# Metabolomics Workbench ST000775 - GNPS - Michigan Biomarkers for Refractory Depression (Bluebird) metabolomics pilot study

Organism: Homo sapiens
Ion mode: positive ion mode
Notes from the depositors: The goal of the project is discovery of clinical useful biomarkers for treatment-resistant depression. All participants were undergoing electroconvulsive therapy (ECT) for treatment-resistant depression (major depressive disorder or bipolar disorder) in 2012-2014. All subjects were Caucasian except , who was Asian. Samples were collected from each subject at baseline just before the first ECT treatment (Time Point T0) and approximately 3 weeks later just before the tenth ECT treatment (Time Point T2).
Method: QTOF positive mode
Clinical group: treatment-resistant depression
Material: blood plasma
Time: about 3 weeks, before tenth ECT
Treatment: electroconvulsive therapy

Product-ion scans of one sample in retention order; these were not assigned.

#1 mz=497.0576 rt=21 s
177.0364 [100.00]
338.0367 [69.09]
285.0346 [55.52]
283.0373 [46.85]
179.0331 [45.34]
336.0394 [35.67]
444.0397 [11.31]
391.0334 [10.95]
230.0343 [9.16]
232.0278 [8.94]
88.0591 [6.46]
389.0322 [6.29]
194.0569 [5.14]
232.0526 [5.11]
283.1551 [4.24]
196.0546 [4.23]
480.1622 [3.68]
71.0343 [2.26]

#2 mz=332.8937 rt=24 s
136.9404 [100.00]
234.9176 [61.72]
332.8947 [17.44]

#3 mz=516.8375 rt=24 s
336.8914 [100.00]
318.9180 [85.84]
236.9145 [78.22]
138.9375 [75.29]
136.9412 [60.84]
238.9191 [33.13]
262.7587 [31.69]
112.8963 [30.30]
418.9039 [27.61]
416.8808 [25.98]
140.9355 [25.34]
418.6831 [24.46]
270.8274 [22.63]
334.8998 [20.47]
320.9281 [17.75]
114.8951 [15.20]
434.8362 [14.95]
234.9209 [14.92]

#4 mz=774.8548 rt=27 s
774.8575 [100.00]
316.9199 [80.18]
496.9026 [61.57]
594.8735 [55.22]
218.9433 [37.11]
578.8984 [35.08]
234.9207 [32.32]
398.9259 [28.03]
480.9247 [26.29]
332.8910 [24.96]
136.9400 [22.77]
676.8752 [22.40]
610.8544 [20.65]
414.9052 [17.53]
578.9219 [14.00]
512.8842 [10.25]
594.9050 [9.83]
714.7993 [9.31]

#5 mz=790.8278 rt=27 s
610.8496 [100.00]
332.8987 [88.74]
594.8604 [86.35]
414.8954 [84.78]
512.8720 [67.20]
234.9159 [65.15]
316.9169 [48.16]
496.8954 [48.16]
316.9316 [43.65]
692.8631 [38.67]
430.8743 [38.16]
136.9405 [32.34]
730.6832 [22.08]
398.9204 [21.76]
692.9723 [21.52]
626.8203 [20.46]
610.8744 [20.20]
594.9167 [19.93]

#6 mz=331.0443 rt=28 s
331.0470 [100.00]
270.9487 [59.72]
287.0568 [34.11]
269.0458 [21.47]
225.0545 [20.90]
207.0430 [16.81]
181.0645 [9.34]
251.0344 [7.19]
232.9908 [7.11]
183.0435 [5.58]
136.9405 [5.08]
195.0431 [4.58]
227.0362 [3.67]
296.2268 [3.55]
271.0322 [3.39]
243.0710 [3.36]
199.0816 [2.91]
161.0419 [2.89]

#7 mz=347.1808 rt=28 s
347.1817 [100.00]
303.0337 [22.86]
302.9828 [10.29]
241.0331 [8.62]
285.0248 [8.08]
166.9501 [6.71]
242.0017 [6.41]
259.0444 [5.19]
197.0446 [5.03]
240.0254 [4.44]
142.1037 [4.06]
136.9385 [3.98]
138.9755 [3.98]
116.1279 [3.81]
215.0534 [3.68]
182.9636 [3.64]
285.0411 [3.50]
243.0191 [3.35]

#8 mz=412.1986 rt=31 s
412.1978 [100.00]
395.2544 [17.63]
377.2591 [9.72]
395.2686 [9.00]
376.0063 [7.76]
232.9870 [7.64]
100.1144 [7.01]
87.0454 [5.92]
377.2114 [5.18]
353.0143 [5.02]
331.2593 [4.86]
291.0542 [4.56]
218.0208 [4.43]
217.0275 [3.93]
232.9761 [3.93]
377.2841 [3.89]
341.2472 [3.70]
293.0072 [3.43]

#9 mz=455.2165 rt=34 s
455.2120 [100.00]
387.1779 [24.92]
69.0464 [23.16]
355.0612 [14.32]
187.1418 [3.46]
149.0157 [3.09]

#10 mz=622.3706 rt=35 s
219.1747 [100.00]
387.1784 [31.67]
414.2099 [9.77]
404.2156 [8.64]
235.1895 [7.97]
398.2379 [6.98]
404.1932 [5.63]
426.1461 [5.16]
267.1245 [4.41]
234.1857 [3.82]
400.2495 [3.00]
398.2257 [2.99]
236.1662 [2.76]
530.8482 [2.76]
428.1432 [2.48]
414.2303 [2.44]
587.4035 [2.18]
518.2311 [2.05]

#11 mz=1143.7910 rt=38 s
393.2857 [100.00]
768.5356 [74.80]
376.2589 [55.22]
751.5099 [33.50]
1143.7863 [18.82]

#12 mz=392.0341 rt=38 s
376.2566 [100.00]
332.0498 [76.95]
375.2483 [40.41]
331.0461 [39.11]
287.0482 [38.40]
332.0345 [28.08]
288.0536 [20.01]
374.2555 [17.54]
113.0593 [15.43]
198.1310 [12.77]
149.0207 [12.18]
226.0522 [10.91]
212.0979 [10.57]
331.9626 [9.91]
302.1982 [9.45]
226.0681 [8.18]
376.2852 [7.04]
271.9396 [5.98]

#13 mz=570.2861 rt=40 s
195.0372 [100.00]
570.2870 [93.75]
116.9684 [13.82]
134.9785 [2.69]

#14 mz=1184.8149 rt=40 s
434.3130 [100.00]
809.5639 [37.11]
1184.8243 [14.18]

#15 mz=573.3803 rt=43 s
573.3784 [100.00]
198.1279 [52.83]
513.1783 [51.95]
513.2511 [21.89]
195.0363 [16.30]
415.2171 [14.56]
453.1550 [10.07]
453.2307 [5.14]
91.0566 [4.42]
288.2925 [4.10]
196.0412 [4.09]
495.2351 [3.58]
197.0389 [3.39]
198.1655 [2.83]
376.2549 [2.73]
116.9667 [2.72]
414.2105 [2.46]
538.4089 [2.33]

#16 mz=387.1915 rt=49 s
331.1313 [100.00]
387.1951 [97.07]
175.0161 [40.26]
370.1866 [37.57]
314.1239 [30.83]
275.0699 [10.80]
313.1217 [9.30]
231.0768 [5.21]
83.0500 [4.92]
227.0489 [3.31]
105.0698 [2.88]
257.0574 [2.33]
258.0644 [2.30]

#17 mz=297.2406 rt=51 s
116.0536 [100.00]
137.1416 [61.87]
279.2260 [60.74]
279.2342 [51.95]
135.1152 [33.50]
209.1910 [27.78]
119.0887 [26.20]
261.2270 [25.88]
88.0214 [24.88]
149.0245 [23.45]
123.1228 [21.31]
163.1522 [20.45]
81.0715 [17.30]
281.0549 [16.10]
148.0242 [15.58]
243.2038 [14.98]
116.9667 [13.84]
98.0984 [12.68]

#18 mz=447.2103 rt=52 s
447.2073 [100.00]
353.1901 [19.81]
391.1444 [16.05]
165.0305 [12.92]
195.0361 [12.61]
253.0896 [8.73]
429.3300 [5.74]
241.0655 [4.44]
297.1223 [4.38]
411.3277 [3.24]
59.0625 [3.03]
116.9706 [2.78]
401.3359 [2.40]
387.2023 [2.36]
297.1609 [1.97]
331.1334 [1.56]
143.0860 [1.44]
297.1446 [1.38]

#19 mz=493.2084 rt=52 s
451.1595 [100.00]
493.2101 [92.68]
331.1310 [59.23]
395.1026 [40.62]
476.3081 [28.30]
433.1520 [24.06]
377.0846 [18.07]
451.1884 [16.17]
195.0357 [12.21]
364.1955 [11.30]
420.2333 [10.40]
275.0785 [9.82]
387.1779 [8.32]
364.1723 [8.07]
346.0205 [7.87]
238.9927 [7.84]
308.1233 [7.42]
476.2820 [7.39]

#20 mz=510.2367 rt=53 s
451.1623 [100.00]
493.2116 [95.90]
395.1030 [32.18]
331.1308 [28.74]
510.2395 [17.04]
387.1923 [16.66]
433.1547 [16.02]
377.0903 [12.38]
175.0148 [3.93]
165.0293 [3.52]
321.0233 [3.21]
275.0684 [3.15]
369.1814 [2.45]
313.1253 [2.30]
475.3626 [2.13]
475.3841 [2.13]
339.0437 [2.10]
439.3543 [2.05]

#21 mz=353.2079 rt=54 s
353.2084 [100.00]
232.9822 [44.85]
293.0052 [13.62]
146.8703 [7.23]
311.0113 [5.85]
148.8888 [5.67]
311.0013 [4.68]
59.0681 [4.59]
335.2335 [3.64]
250.9860 [1.05]
233.9937 [1.01]

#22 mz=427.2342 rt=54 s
427.2350 [100.00]
59.0626 [36.74]
232.9912 [5.62]
391.3177 [4.46]
262.9814 [3.94]
323.0334 [2.91]
364.2159 [2.06]
291.2403 [1.84]
100.1129 [1.08]
149.0260 [0.99]
233.0053 [0.82]

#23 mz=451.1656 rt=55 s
451.1636 [100.00]
395.0993 [28.25]
331.1326 [25.61]
433.1582 [10.83]
377.0952 [10.24]
387.1955 [9.95]
175.0166 [9.52]
339.0349 [4.75]
434.1634 [4.60]
275.0680 [4.25]
390.9724 [4.09]
321.0321 [3.92]
165.0305 [3.41]
433.1370 [3.34]
231.0783 [2.79]
181.0254 [2.76]
195.0364 [1.84]
391.1644 [1.83]

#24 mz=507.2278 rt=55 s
451.1669 [100.00]
195.0352 [34.47]
377.0922 [25.52]
395.1188 [21.18]
433.1544 [17.74]
339.0443 [13.73]
447.1200 [13.52]
395.0970 [12.00]
331.1216 [10.34]
358.9559 [10.09]
430.3491 [8.84]
335.2580 [7.81]
275.0622 [7.07]
489.3448 [7.07]
472.3336 [6.95]
339.2483 [6.54]
134.9879 [6.19]
160.0894 [5.39]

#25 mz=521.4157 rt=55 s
195.0378 [100.00]
504.2517 [74.21]
462.2348 [71.04]
504.3627 [55.66]
461.2242 [44.34]
407.3312 [33.35]
59.0628 [30.17]
313.1023 [29.24]
504.2264 [27.83]
379.1680 [24.13]
347.2957 [23.10]
189.1599 [22.72]
256.9597 [19.87]
170.0549 [16.16]
165.1637 [15.92]
356.9666 [15.61]
393.3215 [8.19]
357.2693 [7.81]

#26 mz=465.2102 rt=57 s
59.0628 [100.00]
385.2998 [77.26]
448.2138 [60.09]
411.3101 [58.07]
429.3309 [43.44]
448.2345 [37.89]
195.0553 [34.98]
447.3375 [30.27]
401.3546 [28.69]
349.1042 [26.74]
256.9697 [22.95]
419.3383 [21.99]
405.0741 [21.61]
354.1975 [20.20]
339.0063 [19.77]
315.2355 [19.07]
292.1959 [18.35]
59.0746 [16.50]

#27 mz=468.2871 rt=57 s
184.0722 [100.00]
451.1595 [68.94]
427.1422 [30.42]
395.0974 [27.20]
283.1740 [19.85]
451.3483 [15.44]
387.1766 [13.65]
415.2997 [10.77]
285.2547 [8.37]
133.0862 [8.33]
450.3025 [7.01]
433.3186 [6.88]
100.1126 [6.47]
450.3604 [6.31]
339.0258 [6.08]
433.1385 [5.50]
125.0030 [5.17]
331.1335 [4.64]

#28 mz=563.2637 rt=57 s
563.2629 [100.00]
59.0621 [16.81]
503.2899 [7.09]
195.0320 [5.76]
503.1354 [1.95]
195.0478 [1.82]
116.9675 [1.41]
503.1559 [0.97]
381.1630 [0.85]

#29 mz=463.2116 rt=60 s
463.2131 [100.00]
59.0626 [25.15]
376.2561 [17.87]
195.0327 [2.68]
422.1786 [2.13]
405.2414 [1.98]
314.8458 [1.84]
88.0777 [1.60]
445.3087 [1.56]
430.0942 [1.53]
427.3444 [1.53]
376.2981 [1.43]
399.3240 [1.18]
342.0244 [0.91]
403.1228 [0.89]
365.1361 [0.85]
403.1443 [0.79]
245.1465 [0.69]

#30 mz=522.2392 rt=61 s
449.1488 [100.00]
393.0866 [41.67]
522.2368 [13.76]
505.2179 [12.99]
337.0256 [11.82]
260.9909 [6.82]

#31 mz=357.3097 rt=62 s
59.0622 [100.00]
357.3133 [52.69]
256.9618 [16.91]
296.9935 [12.12]
339.0038 [9.71]
296.9339 [9.09]
155.0898 [8.76]
237.0107 [8.12]
224.1027 [7.90]
339.2208 [6.48]
340.3595 [4.86]
239.1295 [2.72]

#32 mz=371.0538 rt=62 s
315.1371 [100.00]
59.0622 [93.56]
371.0548 [81.25]
268.2614 [40.48]
175.0169 [39.53]
280.0916 [27.88]
229.0664 [25.21]
329.0160 [25.18]
195.0354 [21.97]
330.1430 [13.46]
268.2760 [9.09]
116.9619 [8.01]
116.9716 [8.01]
231.0808 [5.63]
353.0166 [3.48]
251.0017 [2.93]
251.0263 [2.93]

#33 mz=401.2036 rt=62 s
59.0621 [100.00]
296.9563 [38.35]
289.0819 [38.14]
341.0897 [24.39]
312.1947 [18.65]
304.2807 [18.43]
383.9815 [15.53]
383.2738 [15.51]
214.9496 [15.48]
314.9675 [14.06]
281.1188 [13.28]
88.0799 [12.39]
383.3277 [10.34]
89.0761 [9.97]
258.9601 [8.50]
214.9661 [7.74]
356.1792 [4.99]
340.9346 [4.88]

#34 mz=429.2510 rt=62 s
429.2523 [100.00]
59.0647 [35.23]
371.0582 [24.90]
268.2661 [15.33]
383.3470 [8.73]
189.1722 [5.52]
411.3158 [5.42]
393.2739 [5.30]
383.3216 [5.24]
368.9941 [5.14]
369.0056 [5.14]
311.0076 [4.71]
309.1833 [4.70]
308.9477 [4.70]
249.1760 [4.22]
371.3586 [3.44]
368.9772 [3.42]
116.9688 [2.89]

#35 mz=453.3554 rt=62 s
453.3492 [100.00]
259.0689 [47.59]
417.3309 [46.20]
239.1611 [37.65]
418.3136 [28.45]
389.2039 [20.60]
399.3355 [13.91]
393.1578 [13.80]
349.2942 [13.00]
311.2055 [12.27]
240.1487 [10.78]
195.0377 [9.71]
149.0268 [8.49]
133.0925 [8.03]
59.0624 [8.02]
435.3481 [7.26]

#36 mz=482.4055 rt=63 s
447.3496 [100.00]
465.3568 [84.72]
429.3366 [80.08]
283.1800 [47.41]
411.3293 [36.96]
387.3203 [35.18]
279.2328 [31.93]
195.0382 [27.29]
465.3843 [24.69]
401.3322 [23.11]
89.0618 [20.36]
405.3185 [19.85]
301.2602 [19.25]
173.1307 [14.60]
383.3290 [14.48]
411.3102 [13.75]
319.2322 [13.21]
429.3589 [10.22]

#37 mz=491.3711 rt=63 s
491.3667 [100.00]
371.2109 [39.72]
432.2318 [33.13]
431.2467 [23.35]
59.0617 [18.42]
473.3680 [12.23]
263.1375 [12.16]
341.2552 [10.39]
431.2250 [7.78]
392.2600 [7.42]
286.2473 [6.34]
392.2419 [3.71]
371.1342 [3.61]
283.1765 [3.15]
100.1122 [1.88]

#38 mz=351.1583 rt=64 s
277.0881 [100.00]
193.0643 [44.90]
351.1606 [24.99]
319.2104 [18.99]
277.1085 [17.70]
259.0758 [16.85]
231.0817 [14.37]
333.2775 [9.70]
235.0901 [7.24]
233.0591 [7.21]
333.2075 [6.47]
249.0641 [5.59]
233.0744 [5.41]
295.1013 [4.06]
133.0330 [2.04]

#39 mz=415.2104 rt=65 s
354.9323 [100.00]
256.9695 [46.43]
119.0864 [33.36]
303.0898 [28.01]
273.2739 [21.29]
190.9124 [17.78]
294.9983 [16.58]
293.0091 [16.53]
161.1460 [16.34]
199.1754 [13.62]
256.9807 [10.32]
196.9102 [9.03]
254.9271 [5.14]
221.0912 [4.78]

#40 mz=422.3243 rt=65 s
422.3285 [100.00]
349.1018 [58.89]
405.1637 [35.84]
405.1473 [21.74]
377.2668 [20.97]
387.3035 [14.58]
293.0215 [8.22]
293.0403 [6.87]
175.0110 [6.30]
349.1257 [5.76]
195.0294 [5.17]
85.0320 [5.00]
381.2404 [3.61]
376.2662 [3.59]
347.9853 [3.45]
258.0010 [2.97]
116.9661 [2.67]
98.9903 [2.46]

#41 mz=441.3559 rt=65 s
441.3500 [100.00]
424.3339 [38.72]
423.3390 [38.67]
405.3293 [36.13]
377.3417 [26.56]
278.9703 [25.68]
387.3151 [25.22]
320.9844 [18.37]
172.9515 [15.73]
381.3209 [13.34]
153.0058 [11.63]
258.8892 [11.00]
338.9850 [9.44]
337.1400 [9.41]
265.1520 [8.35]
260.9472 [8.28]
59.0643 [7.22]
423.3166 [7.03]

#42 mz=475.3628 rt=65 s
475.3628 [100.00]
376.2576 [79.05]
100.1136 [5.95]
414.9676 [3.09]
295.1934 [2.60]
293.1818 [2.59]
256.9615 [1.82]

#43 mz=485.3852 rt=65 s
432.3577 [100.00]
450.3724 [60.01]
404.3637 [46.61]
414.3400 [45.85]
468.3831 [40.55]
468.4114 [37.74]
422.3639 [34.28]
431.3470 [31.49]
485.3869 [30.08]
381.1225 [22.20]
468.3629 [19.69]
404.3481 [13.72]
266.2190 [11.13]
175.1728 [8.03]
396.3426 [6.04]
334.2788 [5.55]
390.3401 [3.00]
332.2627 [2.76]

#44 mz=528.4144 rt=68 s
493.3909 [100.00]
511.4049 [47.85]
475.3701 [34.55]
511.3855 [32.76]
315.2316 [20.73]
511.3490 [18.27]
475.3929 [17.05]
387.2576 [15.53]
405.9450 [12.66]
229.2226 [10.88]
457.3577 [10.56]
279.2420 [10.50]
415.3542 [9.15]
472.1480 [7.81]
297.2438 [7.74]
111.0818 [6.62]
493.3522 [5.98]
89.0731 [5.93]

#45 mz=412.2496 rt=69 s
293.0047 [100.00]
100.1137 [89.99]
232.9832 [84.77]
352.0394 [39.89]
359.2888 [31.79]
218.0221 [27.54]
377.3114 [24.16]
311.0198 [20.40]
395.2789 [17.25]
412.2511 [16.74]
359.3064 [16.44]
355.1471 [13.09]
148.8856 [12.18]
395.3150 [8.62]
325.2937 [7.82]
59.0642 [6.89]
149.0212 [6.35]
331.2901 [6.32]

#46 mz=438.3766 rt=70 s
438.3818 [100.00]
239.1484 [81.79]
421.3511 [50.24]
133.0861 [22.44]
403.3099 [17.97]
367.3127 [17.50]
385.3141 [12.90]
337.2026 [12.07]
403.2415 [11.37]
244.2617 [9.14]
378.1260 [7.81]
149.0219 [7.58]
275.9955 [7.28]
257.9731 [5.72]
393.2276 [5.43]
89.0587 [4.65]
256.9581 [4.54]
421.3750 [4.50]

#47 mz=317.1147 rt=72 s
256.9613 [100.00]
282.2435 [35.72]
196.9160 [30.43]
264.2375 [28.84]
282.2584 [24.83]
98.9759 [22.27]
300.2718 [20.25]
196.9562 [19.37]
274.9802 [13.08]
300.2542 [6.83]
257.9685 [6.33]
110.1076 [6.20]
96.0928 [3.86]
281.2585 [3.31]
196.9496 [2.77]
156.1522 [2.46]

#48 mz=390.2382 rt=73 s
390.2382 [100.00]
306.1829 [26.32]
195.0362 [10.24]
196.0394 [9.69]
372.0596 [5.27]
57.0723 [5.17]
116.9669 [4.44]
222.1208 [2.80]
223.1091 [1.98]
117.9738 [1.93]
355.2641 [1.70]
307.1617 [0.99]
373.2158 [0.87]
134.9812 [0.79]
118.9868 [0.62]
329.9725 [0.62]
140.0353 [0.53]

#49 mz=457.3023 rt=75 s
457.3035 [100.00]
59.0629 [25.29]
314.9856 [18.85]
396.9800 [12.73]
399.2546 [9.51]
440.3483 [7.40]
319.1945 [5.51]
337.2010 [5.50]
404.3260 [4.43]
397.0029 [3.51]
274.9638 [3.07]
232.9908 [2.69]
397.2456 [2.64]
374.9791 [2.56]
397.1753 [2.46]
423.2496 [2.18]
293.0012 [2.11]
338.9609 [1.95]

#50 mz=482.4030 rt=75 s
184.0734 [100.00]
482.4001 [47.15]
465.3653 [31.16]
283.1764 [24.53]
447.3476 [22.46]
464.3090 [15.48]
449.3052 [14.22]
429.3380 [10.47]
390.2426 [9.51]
104.1065 [9.34]
125.0002 [6.78]
464.3340 [5.90]
448.2925 [5.86]
401.3398 [5.60]
86.0976 [4.39]
133.0834 [4.36]
177.1143 [4.04]
299.2527 [3.50]

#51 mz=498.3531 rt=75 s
399.2527 [100.00]
498.3560 [55.47]
299.1692 [16.44]
372.9639 [10.85]
199.0684 [7.52]
100.1145 [7.50]
445.3641 [7.29]
399.2862 [5.76]
481.3574 [4.74]
390.9948 [3.42]
195.0396 [3.02]
463.3651 [2.79]
463.3378 [2.79]
83.0813 [2.76]
304.2523 [2.26]
372.9789 [2.22]
101.0960 [2.17]
262.0431 [2.10]

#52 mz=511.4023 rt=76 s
476.3887 [100.00]
390.9666 [92.77]
390.9830 [73.68]
494.4022 [65.04]
458.3707 [47.27]
475.3813 [28.88]
306.1916 [26.07]
494.3744 [20.86]
232.9973 [20.64]
493.3857 [18.40]
450.9916 [17.58]
448.3802 [17.53]
476.4229 [16.87]
390.2375 [16.36]
458.3521 [14.77]
476.3443 [14.45]
390.2498 [14.17]
440.3552 [13.90]

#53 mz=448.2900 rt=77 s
390.2477 [100.00]
59.0614 [53.83]
195.0339 [34.82]
413.3033 [32.66]
196.0337 [26.99]
116.9710 [25.48]
85.0278 [18.76]
60.0848 [17.43]
372.0525 [16.52]
277.9535 [14.28]
390.2244 [12.69]
306.1906 [11.24]
105.0745 [10.97]
254.0812 [10.24]
253.0924 [10.22]
57.0717 [9.71]
109.0979 [8.95]
177.1740 [5.70]

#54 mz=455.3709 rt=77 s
401.3441 [100.00]
149.0235 [69.27]
232.9792 [62.34]
395.3446 [40.63]
320.9735 [32.53]
261.1177 [29.34]
437.3676 [28.48]
419.3477 [18.58]
401.3595 [18.18]
395.3633 [18.06]
245.1347 [14.21]
71.0962 [11.49]
150.0331 [11.12]
438.3658 [9.50]
59.0614 [5.23]

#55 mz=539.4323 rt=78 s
504.4034 [100.00]
539.4399 [49.23]
521.4191 [38.38]
521.4463 [31.46]
392.3048 [20.99]
503.4058 [19.02]
485.3780 [18.69]
479.3144 [18.57]
468.3842 [18.35]
459.3047 [18.17]
497.2534 [14.19]
455.1847 [13.57]
240.0985 [13.14]
419.4040 [13.03]
104.1087 [10.81]
116.9677 [10.32]
241.1110 [9.88]
503.3971 [9.51]

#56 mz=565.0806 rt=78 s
371.0563 [100.00]
195.0374 [28.83]
329.0069 [16.25]
310.9972 [7.72]
565.0776 [7.06]
268.9526 [6.41]
505.3189 [5.27]
353.0538 [3.52]
116.9704 [3.21]
504.1863 [3.16]
504.2091 [2.81]
159.0154 [2.37]
353.0347 [2.35]

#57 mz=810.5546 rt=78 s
616.1727 [100.00]
810.5557 [69.92]
793.5243 [6.97]
557.1599 [5.74]
291.2297 [2.23]

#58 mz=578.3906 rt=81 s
520.3397 [100.00]
184.0732 [13.44]
578.3923 [10.23]
502.3295 [5.91]
104.1076 [2.48]
451.1631 [2.38]

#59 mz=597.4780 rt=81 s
597.4778 [100.00]
184.0730 [77.24]
537.3378 [23.31]
185.0758 [18.66]
59.0616 [15.63]
483.2697 [6.03]
524.1077 [5.49]
537.2419 [5.30]
523.1060 [5.23]
537.3976 [4.77]
561.4969 [4.33]
542.3174 [4.26]
537.2086 [4.24]
536.1754 [4.23]
517.3533 [4.16]
567.3206 [4.08]
419.3650 [3.75]
477.3021 [3.75]

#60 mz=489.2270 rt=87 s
489.2264 [100.00]
59.0632 [53.27]
237.0830 [20.96]
392.3629 [10.78]
433.1329 [8.50]
429.0015 [8.46]
295.1245 [7.01]
428.7515 [5.64]
116.9626 [4.42]
105.0721 [4.19]
195.0356 [3.80]
409.3940 [2.75]

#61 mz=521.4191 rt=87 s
184.0737 [100.00]
503.3300 [49.70]
185.0762 [27.81]
104.1076 [23.35]
125.0000 [6.87]
105.1112 [5.65]
86.0974 [4.79]
519.6763 [4.76]
338.2773 [4.59]
258.1115 [2.46]
166.0629 [2.25]

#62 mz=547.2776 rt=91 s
184.0733 [100.00]
530.3771 [69.22]
529.3515 [26.55]
547.2798 [26.10]
185.0766 [22.52]
427.0137 [19.77]
404.2356 [10.89]
383.1458 [9.02]
104.1076 [8.31]
487.0320 [8.15]
292.2356 [7.66]
403.2330 [7.06]
133.0850 [6.22]
291.2361 [5.53]
248.2098 [5.02]
545.6093 [4.61]
425.1469 [4.54]
427.1480 [4.24]

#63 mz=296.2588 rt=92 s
149.0227 [100.00]
195.0375 [35.28]
184.0184 [32.25]
196.0406 [32.25]
279.1568 [19.86]
116.9670 [17.55]
240.0751 [13.81]
134.9795 [12.94]
205.0856 [10.64]
117.9765 [9.68]
166.0027 [8.61]
166.0095 [8.61]
88.0757 [6.97]
238.0817 [6.88]
238.0937 [6.88]
197.0377 [6.26]
279.2393 [4.97]
149.0443 [4.53]

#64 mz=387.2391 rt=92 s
267.1624 [100.00]
285.1750 [26.90]
327.1871 [24.61]
195.0422 [8.62]
345.2074 [8.45]
268.1595 [3.99]
387.2382 [3.84]
116.9698 [2.81]
193.0192 [2.48]
327.0624 [2.35]
285.9463 [2.20]
98.9771 [2.19]

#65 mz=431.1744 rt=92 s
431.1756 [100.00]
237.0816 [60.74]
195.0352 [35.96]
251.1867 [17.85]
375.1169 [12.77]
223.0569 [12.41]
116.9684 [11.56]
329.2509 [10.40]
311.2052 [7.08]
273.1804 [5.69]
371.2627 [5.52]
243.0132 [5.36]
371.2386 [4.42]
269.1989 [4.23]
237.2223 [3.53]
389.2704 [3.39]
371.0850 [3.31]
371.2951 [3.31]

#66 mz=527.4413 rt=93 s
527.4406 [100.00]
59.0624 [26.66]
467.1914 [4.74]
133.0869 [4.52]
327.2079 [3.40]
238.9987 [3.15]
328.2061 [3.12]
467.2061 [3.05]
333.2168 [2.29]
492.3620 [2.09]
217.0145 [2.08]
240.1615 [1.94]
299.0159 [1.63]
525.7781 [1.44]
425.1541 [0.97]
59.0842 [0.96]
492.3838 [0.70]

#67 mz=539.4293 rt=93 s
521.4186 [100.00]
539.4261 [58.79]
503.4064 [44.82]
504.4131 [27.95]
343.2608 [8.54]
467.3779 [8.47]
479.2941 [7.90]
522.4337 [7.90]
468.3945 [7.65]
479.1826 [7.57]
391.3543 [7.29]
263.2226 [7.10]
407.3105 [6.98]
391.1600 [5.62]
485.3862 [5.25]
361.2820 [5.11]
379.3019 [4.94]
486.4220 [4.57]

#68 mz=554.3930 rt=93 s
496.3401 [100.00]
184.0727 [39.11]
554.3902 [12.37]
478.3283 [4.17]
537.4149 [2.44]
519.3969 [2.27]

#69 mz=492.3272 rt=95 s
363.1703 [100.00]
475.2956 [87.29]
419.2361 [53.61]
307.1094 [41.36]
251.0446 [36.80]
492.3263 [28.84]
100.1125 [8.51]
475.3352 [7.29]
432.2134 [6.95]
195.0336 [6.27]
475.3796 [5.83]
362.0341 [5.09]
457.3379 [4.09]
457.3620 [4.09]
432.1791 [2.98]
274.1762 [2.53]
474.3266 [2.50]
390.9798 [2.27]

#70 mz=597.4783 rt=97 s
597.4865 [100.00]
498.3449 [66.96]
535.2872 [57.71]
59.0630 [18.57]
497.3515 [18.52]
104.1085 [18.41]
518.3214 [18.34]
184.0751 [10.99]
479.2507 [9.09]
513.1779 [9.07]
537.2870 [8.36]
534.3047 [7.54]
479.2827 [7.46]
478.2565 [6.81]
459.2682 [6.14]
580.4623 [5.71]
567.3102 [5.65]
434.1981 [5.56]

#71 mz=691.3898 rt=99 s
497.3434 [100.00]
496.3416 [27.42]
184.0733 [8.50]
479.3320 [4.97]
104.1084 [2.18]
185.0769 [2.16]

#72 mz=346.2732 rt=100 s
346.2718 [100.00]
302.0430 [29.42]
302.0288 [24.07]
240.0361 [19.08]
286.2408 [18.23]
284.0120 [18.16]
214.0521 [16.89]
212.0354 [15.69]
157.1031 [13.50]
329.0099 [11.17]
196.0369 [10.78]
75.0312 [9.33]
98.9853 [9.19]
141.1059 [9.14]
115.1220 [9.08]
131.0905 [8.81]
172.9979 [8.10]
284.0340 [7.78]

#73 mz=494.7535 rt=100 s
435.1680 [100.00]
228.9998 [63.38]
184.0774 [39.77]
476.3673 [25.59]
432.2067 [24.37]
459.3569 [18.85]
374.9935 [17.03]
229.0168 [13.31]
117.0101 [12.68]
183.0415 [11.90]
165.0358 [11.30]
147.0200 [10.66]
271.0434 [9.65]
59.0625 [9.01]
477.3798 [6.40]
175.1439 [3.88]

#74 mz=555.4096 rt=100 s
497.3423 [100.00]
496.3379 [14.61]
184.0731 [12.95]
479.3320 [6.59]
104.1072 [3.26]
185.0761 [3.00]
